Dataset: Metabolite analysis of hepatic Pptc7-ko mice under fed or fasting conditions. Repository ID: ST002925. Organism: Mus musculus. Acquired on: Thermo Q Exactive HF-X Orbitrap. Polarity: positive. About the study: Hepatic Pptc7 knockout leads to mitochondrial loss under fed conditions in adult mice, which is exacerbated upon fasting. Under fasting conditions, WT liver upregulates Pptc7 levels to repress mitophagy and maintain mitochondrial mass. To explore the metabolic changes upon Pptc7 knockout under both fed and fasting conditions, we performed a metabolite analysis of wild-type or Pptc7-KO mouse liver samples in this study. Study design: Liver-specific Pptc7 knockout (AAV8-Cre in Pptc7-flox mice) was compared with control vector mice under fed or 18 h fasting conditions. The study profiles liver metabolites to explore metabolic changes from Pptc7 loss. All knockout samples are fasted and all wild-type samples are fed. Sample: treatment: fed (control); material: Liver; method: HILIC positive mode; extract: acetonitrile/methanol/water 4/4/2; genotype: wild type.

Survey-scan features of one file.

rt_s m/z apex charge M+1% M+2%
705 157.0606 7.1e5 - - -
705 183.9743 5.2e5 - - -
705 159.1126 3.2e5 - - -
705 115.1231 3.2e5 - - -
705 144.9819 1.4e6 - - -
705 104.9925 1.3e6 - - -
705 118.1227 7.7e5 - - -
706 105.0426 2.8e6 1 5 -
706 262.1411 1.7e6 - - -
706 146.9801 7.8e5 - - -
707 225.0155 2.4e6 1 6 -
707 127.0389 1.8e6 1 6 -
707 283.0183 1.7e6 - - -
707 684.2544 1.2e6 1 33 10
707 261.4184 1.1e6 1 14 -
707 278.0628 1.0e6 - - -
707 339.1210 8.3e5 - - -
707 556.1371 7.7e5 1 25 -
707 215.1387 7.5e5 - - -
707 207.0050 7.1e5 - - -
707 260.8666 6.4e5 - - -
707 444.0307 6.0e5 1 13 -
707 314.1358 4.3e5 - - -
707 260.8756 4.0e5 - - -
707 358.2160 3.5e5 - - -
707 464.0810 3.5e5 - - -
707 690.2134 3.5e5 - - -
707 125.0709 3.3e5 - - -
707 305.0005 3.3e5 - - -
707 244.2630 3.0e5 - - -
707 298.9921 3.0e5 - - -
708 88.0761 3.9e6 - - -
708 100.0872 3.0e6 1 6 -
708 106.0865 1.9e6 1 6 -
708 108.0558 4.7e5 - - -
708 360.1408 4.7e5 - - -
708 429.1861 4.6e5 - - -
708 120.0808 3.6e5 - - -
708 249.1441 3.4e5 1 25 -
709 138.0579 1.5e6 1 6 -
